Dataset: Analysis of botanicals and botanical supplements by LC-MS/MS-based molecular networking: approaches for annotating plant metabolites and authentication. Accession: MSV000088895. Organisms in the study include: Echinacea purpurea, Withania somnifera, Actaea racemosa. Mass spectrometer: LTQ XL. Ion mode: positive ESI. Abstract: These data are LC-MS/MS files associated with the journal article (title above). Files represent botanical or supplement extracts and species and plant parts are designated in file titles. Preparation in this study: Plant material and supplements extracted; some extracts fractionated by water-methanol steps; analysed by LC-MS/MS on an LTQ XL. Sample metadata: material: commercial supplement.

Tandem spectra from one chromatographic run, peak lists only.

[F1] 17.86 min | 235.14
Product m/z: 82.93 109.03 123.00 132.96 147.13 150.97 161.10 175.04 177.05 179.08 188.98 191.11 193.03 194.08 204.94 206.98 211.29 216.98 220.23 235.20
I(rel): 403 756 541 434 447 479 1131 1727 1697 10000 1083 826 1768 4436 591 2006 407 4758 642 869

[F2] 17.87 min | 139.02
Product m/z: 80.81 82.86 92.92 94.93 96.99 97.81 110.97 118.13 121.01 127.07 138.99
I(rel): 1853 637 2023 1898 7100 1116 2913 856 10000 574 4761

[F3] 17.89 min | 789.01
Product m/z: 254.92 268.02 271.31 282.81 300.90 318.03 339.15 352.90 357.33 364.55 371.23 381.39 409.55 437.43 450.95 455.24 466.40 471.37 493.69 496.62 522.28 554.67 573.33 574.27 583.10 597.47 613.48 645.30 658.24 673.00 729.65 730.62 734.70 743.89 771.47 772.78
I(rel): 1484 792 1821 1404 800 1720 9136 4194 2363 3955 2568 2330 7046 2101 711 888 789 2729 1333 635 2029 712 2141 2035 2720 862 787 9727 710 10000 9072 7222 1260 1405 8384 7588

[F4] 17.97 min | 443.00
Product m/z: 171.14 183.12 195.07 205.14 209.02 210.18 215.05 223.07 225.18 233.25 237.23 253.13 255.07 264.22 266.84 269.19 270.97 287.16 299.37 311.25 313.12 354.98 364.37 369.09 378.27 380.55 382.40 383.14 385.34 396.99 401.92 407.18 411.22 412.10 415.30 425.31
I(rel): 1720 3005 1610 1943 2766 5469 1559 2146 1694 1582 2000 3210 5005 1816 2133 1450 1769 1947 2590 2908 8296 1686 1528 3374 1534 2310 6099 3074 3521 1375 2585 10000 2771 1710 1823 5229

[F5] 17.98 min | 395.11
Product m/z: 138.96 142.95 156.94 159.09 166.98 168.97 176.93 184.96 192.98 208.93 224.93 235.16 243.05 260.94 265.04 277.26 283.18 295.19 301.05 307.17 319.09 333.25 335.19 337.23 349.32 359.14 377.20
I(rel): 1550 3958 448 508 9165 684 848 5283 469 476 1412 494 4097 890 450 545 1088 492 10000 899 1215 670 1077 1487 527 1559 2546

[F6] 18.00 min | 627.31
Product m/z: 234.75 247.03 263.20 279.36 282.99 295.29 296.89 307.09 309.25 325.04 341.17 351.26 359.32 365.20 367.24 383.25 395.18 397.41 407.32 417.20 422.95 439.13 447.18 463.31 475.30 497.10 509.10 511.20 515.13 533.50 539.25 566.87 569.36 590.85 609.33 627.47
I(rel): 1039 955 1216 1611 1937 2410 955 1672 4670 1279 1842 4822 3984 2673 1326 2104 4885 1247 2313 7505 1002 5415 1165 1532 4551 1189 1610 1531 1290 10000 1476 967 3684 1478 5010 1019

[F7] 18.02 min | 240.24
Product m/z: 80.85 82.96 84.98 94.94 96.92 108.99 123.03 164.93 183.04 191.10 198.94 212.16 222.07 240.19
I(rel): 1741 2131 637 6255 657 10000 1593 1682 9268 732 871 776 889 8149

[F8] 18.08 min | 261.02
Product m/z: 80.90 87.06 92.89 96.83 98.82 101.00 109.02 116.95 126.91 128.86 138.94 142.96 144.97 148.91 151.06 155.21 156.96 167.03 174.91 177.15 184.84 186.03 191.04 197.01 201.02 203.00 215.02 219.02 219.99 225.04 239.89 243.11 245.87 247.00 252.13 261.22
I(rel): 2496 4053 919 1809 2290 1528 2094 1718 2517 983 2317 5024 4004 1692 1203 1333 1423 7754 1398 1144 10000 812 779 817 1384 5073 3289 1840 4211 888 1437 9463 945 1227 779 1553

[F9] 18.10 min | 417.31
Product m/z: 124.98 126.89 137.13 139.03 148.95 151.06 166.98 174.88 207.08 224.94 227.10 233.21 243.13 282.59 283.25 285.17 287.22 301.16 329.23 341.26 357.19 381.20 399.22 417.21
I(rel): 400 1169 497 4187 798 1312 10000 980 3997 6992 3970 471 3542 534 4646 1520 709 1510 439 2659 879 1404 945 1107

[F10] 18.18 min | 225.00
Product m/z: 94.98 108.79 120.91 138.90 148.92 151.02 166.94 179.04 180.98 183.91 206.92
I(rel): 413 2128 411 2798 668 1547 10000 731 457 405 2052

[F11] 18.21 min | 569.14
Product m/z: 167.00 185.04 216.95 225.04 243.08 251.15 283.07 295.20 301.17 309.19 323.06 341.22 359.16 377.17 397.20 407.72 409.17 417.25 423.31 431.40 437.37 439.23 457.19 475.37 495.17 509.31 511.44 532.57 533.46 551.40
I(rel): 1237 773 775 2273 681 1266 3223 942 1925 698 545 1290 5659 460 1080 456 909 5552 410 430 455 646 599 10000 506 1298 493 459 2020 812

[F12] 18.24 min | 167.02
Product m/z: 80.80 92.97 94.89 96.92 106.99 108.86 110.94 120.96 122.96 124.94 125.87 138.85 146.13 148.95
I(rel): 10000 655 480 549 574 5596 648 2277 577 1697 1953 8159 503 1931

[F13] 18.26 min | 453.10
Product m/z: 138.94 142.96 158.98 166.92 184.97 193.00 217.02 225.05 234.88 243.01 259.02 261.03 283.06 301.15 341.17 359.17 365.27 393.31 417.29 435.10
I(rel): 1067 1062 458 6104 1821 626 1719 2231 1222 2247 526 601 1030 3254 1042 10000 718 622 2292 580

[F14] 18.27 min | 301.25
Product m/z: 108.80 110.90 114.96 126.91 138.95 148.90 166.97 184.94 207.10 225.08 240.17 243.12 283.13
I(rel): 640 422 485 1186 2339 1008 3555 6182 410 3503 10000 940 652

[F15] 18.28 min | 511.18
Product m/z: 166.94 184.97 207.12 225.03 243.09 251.04 283.04 301.18 341.12 359.19 417.35 475.29
I(rel): 2113 782 548 1843 1293 424 748 2913 456 3953 10000 1683

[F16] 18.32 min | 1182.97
Product m/z: 696.48 748.42 798.84 813.36 862.59 870.51 950.33 958.28 991.56 992.74 998.33 1032.28 1078.63 1088.44 1122.34 1123.97 1157.82 1163.26 1168.28 1172.95
I(rel): 1245 1288 451 1179 1141 899 2964 2380 1700 796 451 3037 1760 731 762 490 3069 10000 2308 9219

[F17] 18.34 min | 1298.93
Product m/z: 742.33 779.97 828.37 874.48 898.03 945.52 1090.59 1224.81 1240.07 1249.21 1249.85 1254.23 1270.00 1275.73 1288.61
I(rel): 6758 3506 1572 1575 1936 550 970 980 5811 3506 10000 2798 1882 7451 5435

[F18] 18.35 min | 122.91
Product m/z: 80.82 81.80 94.89 102.38 122.88
I(rel): 1027 10000 1483 566 3647

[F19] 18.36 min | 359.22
Product m/z: 108.88 110.90 114.99 116.84 126.90 138.98 148.85 166.95 185.02 207.02 225.01 227.08 243.08 283.10 341.23
I(rel): 1964 518 715 506 2128 3093 748 10000 1043 420 5757 2681 3154 1462 793

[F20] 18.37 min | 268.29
Product m/z: 78.84 80.87 82.90 84.86 94.91 96.92 108.93 110.97 123.07 124.81 136.46 137.07 151.01 193.14 210.95 227.02 240.14 250.10 268.26
I(rel): 544 5645 1051 957 9165 3350 7334 3201 6890 453 483 3833 594 2191 6880 1561 1199 1560 10000

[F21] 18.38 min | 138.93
Product m/z: 68.91 78.97 80.76 82.92 92.96 94.91 96.93 97.81 98.97 110.95 118.02 120.99 129.63 138.94
I(rel): 594 646 4209 486 2512 1658 5688 674 451 2151 1899 10000 993 5991

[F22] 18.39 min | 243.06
Product m/z: 80.85 83.01 86.97 98.77 108.91 110.89 112.95 114.97 120.93 126.80 136.98 138.94 140.78 142.89 151.02 154.98 156.92 166.95 169.05 173.03 183.03 184.24 184.91 197.06 201.95 215.04 225.09 234.05
I(rel): 517 626 2190 691 1639 807 410 1438 532 3430 446 7163 447 1449 561 1334 2061 10000 3687 409 487 798 7979 1093 798 1208 5972 569

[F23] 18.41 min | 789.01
Product m/z: 293.06 321.99 333.28 389.15 409.55 433.17 447.37 454.08 458.88 465.08 484.36 512.32 523.25 527.38 534.86 543.88 578.17 581.49 583.48 589.29 594.40 598.56 613.30 616.37 634.82 637.51 644.31 658.01 672.61 728.53 730.57 731.25 753.17 769.73 770.37 771.12
I(rel): 1053 555 4851 3838 870 503 640 1805 687 1099 778 2751 687 1603 686 558 926 1190 1237 1785 1376 1466 914 1331 1054 1512 916 4480 9229 2424 10000 2375 1880 687 2563 2839

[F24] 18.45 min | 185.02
Product m/z: 58.86 80.81 82.90 84.83 86.83 96.90 98.92 108.82 110.85 112.95 120.94 126.93 138.87 142.99 154.96 156.86 167.01
I(rel): 544 756 1414 590 1520 635 2075 2502 10000 475 914 4290 2820 768 452 956 3423

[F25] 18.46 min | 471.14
Product m/z: 178.82 197.03 209.05 210.98 222.98 235.02 237.17 249.08 251.17 253.15 263.06 265.17 276.87 280.98 283.31 289.16 291.08 293.13 299.18 301.19 305.14 311.14 323.08 339.26 341.13 343.24 371.23 381.24 389.22 399.28 413.15 417.19 435.21 453.26
I(rel): 436 1202 817 480 694 494 454 523 411 524 3579 1965 405 1803 887 503 673 519 854 971 661 467 617 486 895 656 1901 744 1087 4399 1168 7173 10000 4963

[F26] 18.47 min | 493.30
Product m/z: 209.00 229.11 243.10 248.09 249.12 264.98 267.25 271.25 300.98 305.18 310.82 321.14 334.42 335.32 340.36 345.36 351.31 361.13 363.32 374.89 377.36 395.14 405.34 417.14 419.28 431.30 433.20 435.32 437.65 447.02 449.36 455.40 457.14 462.97 475.29 493.29
I(rel): 463 495 767 420 854 499 514 488 942 1523 566 1354 1080 615 1267 425 502 462 971 502 1119 614 2983 425 1459 498 3406 2803 764 1814 576 1025 656 470 10000 1532

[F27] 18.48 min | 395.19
Product m/z: 138.99 142.95 156.97 167.00 169.01 176.92 184.97 202.96 209.05 225.13 243.06 261.06 283.16 295.13 301.15 307.13 319.10 337.07 359.13 377.19
I(rel): 1857 3228 559 9521 492 793 4045 623 532 761 3003 833 1031 443 10000 865 1166 603 3171 1531

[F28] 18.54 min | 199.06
Product m/z: 73.84 96.92 99.94 112.82 116.97 124.92 139.02 140.89 153.00 157.04 163.08 167.01 178.21 181.02
I(rel): 10000 843 3562 738 760 676 914 951 732 524 692 545 663 2842

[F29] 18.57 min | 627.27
Product m/z: 207.11 225.06 249.26 253.24 281.21 300.97 307.15 323.06 327.49 341.19 359.16 369.20 379.26 409.39 411.04 417.37 433.53 435.18 436.22 439.10 447.30 451.16 467.49 475.45 495.50 497.44 509.12 511.33 525.13 533.02 539.40 553.34 567.26 572.84 591.61 609.30
I(rel): 1685 2632 1418 1921 1328 2488 1952 1605 3789 4092 2712 2426 2218 1982 2576 8511 1606 1508 1630 2450 1415 1511 2310 10000 2815 4438 1842 1421 1984 2708 2235 1810 6030 1873 2551 1865

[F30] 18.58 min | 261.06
Product m/z: 80.76 85.00 86.91 96.79 98.83 108.98 116.91 119.04 122.89 130.80 133.05 138.96 143.02 144.94 154.89 157.09 166.89 168.89 184.99 200.20 201.25 203.01 205.17 215.23 216.98 219.01 219.86 225.12 231.81 232.96 240.73 243.18 247.13 249.09 251.96 261.23
I(rel): 1892 918 2209 2495 1942 869 1025 1235 1421 804 1080 4487 3508 5400 960 1539 3545 842 6665 1265 777 6509 790 932 909 897 2429 1844 1292 2805 2299 10000 871 892 891 1565
